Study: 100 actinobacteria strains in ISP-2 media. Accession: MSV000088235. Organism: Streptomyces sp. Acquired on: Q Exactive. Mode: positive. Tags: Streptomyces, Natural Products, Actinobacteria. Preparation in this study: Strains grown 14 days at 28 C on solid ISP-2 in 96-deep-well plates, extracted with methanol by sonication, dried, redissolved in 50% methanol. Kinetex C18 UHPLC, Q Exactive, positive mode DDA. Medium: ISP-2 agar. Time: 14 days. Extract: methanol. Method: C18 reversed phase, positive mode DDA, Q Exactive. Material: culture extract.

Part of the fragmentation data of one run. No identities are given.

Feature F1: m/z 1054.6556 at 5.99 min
431.2404 : 999
596.3192 : 529
413.2297 : 431
889.5759 : 395
871.5657 : 279
405.2614 : 183
432.2437 : 156
597.3218 : 143
1036.6404 : 104
890.5768 : 79
863.5959 : 68
872.5666 : 68
1054.6504 : 67
578.3080 : 50
237.1344 : 43

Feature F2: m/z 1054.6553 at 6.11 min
431.2404 : 999
596.3193 : 576
413.2296 : 464
889.5761 : 363
871.5645 : 280
405.2610 : 171
1054.6550 : 162
1036.6420 : 124
432.2433 : 99
890.5784 : 94
597.3234 : 80
578.3072 : 79
863.5938 : 58
872.5663 : 50
414.2328 : 41

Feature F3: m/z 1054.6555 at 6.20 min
431.2404 : 999
596.3193 : 559
889.5750 : 432
413.2298 : 355
871.5640 : 309
1054.6541 : 168
1036.6399 : 141
405.2613 : 135
432.2431 : 111
890.5818 : 106
597.3217 : 90
863.5920 : 89
578.3070 : 73
872.5679 : 57
396.2027 : 48
845.5861 : 46

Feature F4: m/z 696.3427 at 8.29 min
581.2429 : 999
637.3056 : 293
525.1799 : 269
582.2462 : 170
638.3088 : 67
526.1833 : 42

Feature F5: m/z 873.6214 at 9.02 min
455.3134 : 999
441.2978 : 933
456.3166 : 130
442.3015 : 118
496.3400 : 42

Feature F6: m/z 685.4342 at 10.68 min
685.4360 : 999
123.0416 : 142
267.1205 : 92
195.0990 : 74
197.0787 : 64
181.0838 : 61
251.1255 : 56
560.4652 : 55
362.0829 : 51
531.4678 : 50
221.1153 : 49
179.0671 : 48
102.0910 : 41
214.2737 : 41
111.1052 : 41
267.9919 : 39
107.9542 : 39

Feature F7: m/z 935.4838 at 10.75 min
867.4970 : 999
286.9904 : 979
868.5006 : 201
308.9723 : 121
226.9515 : 106
240.9672 : 103
305.0004 : 50

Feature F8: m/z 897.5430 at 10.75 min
286.9904 : 999
897.5446 : 302
762.5028 : 176
226.9515 : 57
305.0010 : 46
287.9939 : 43

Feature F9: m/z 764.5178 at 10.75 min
764.5176 : 999
167.9797 : 112
480.2465 : 75
415.2222 : 65
185.9903 : 52
721.4742 : 40
329.2426 : 29
443.2524 : 22
508.2765 : 22
226.9516 : 15
481.2491 : 14
416.2258 : 11
458.2647 : 10
437.2054 : 10
301.2114 : 9
181.9953 : 9
466.2323 : 9
124.9375 : 8
158.9643 : 7
240.9671 : 7
123.0417 : 7
609.5441 : 7
401.2057 : 6
722.4804 : 6
486.2958 : 5
137.0573 : 5

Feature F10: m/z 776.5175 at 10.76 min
776.5176 : 999
167.9798 : 116
226.9513 : 47
185.9901 : 44
478.2310 : 33
494.2617 : 32
733.4761 : 29
413.2074 : 29
240.9674 : 24
429.2383 : 24
441.2382 : 21
123.0415 : 20
427.2220 : 19
198.9740 : 17
742.7531 : 15
158.9639 : 15
522.2917 : 14
195.0988 : 13
506.2612 : 12
132.9875 : 12
327.2271 : 11
259.1016 : 10
102.0865 : 9
465.2361 : 9
343.2572 : 9
433.1556 : 9
132.9743 : 8
155.9271 : 8
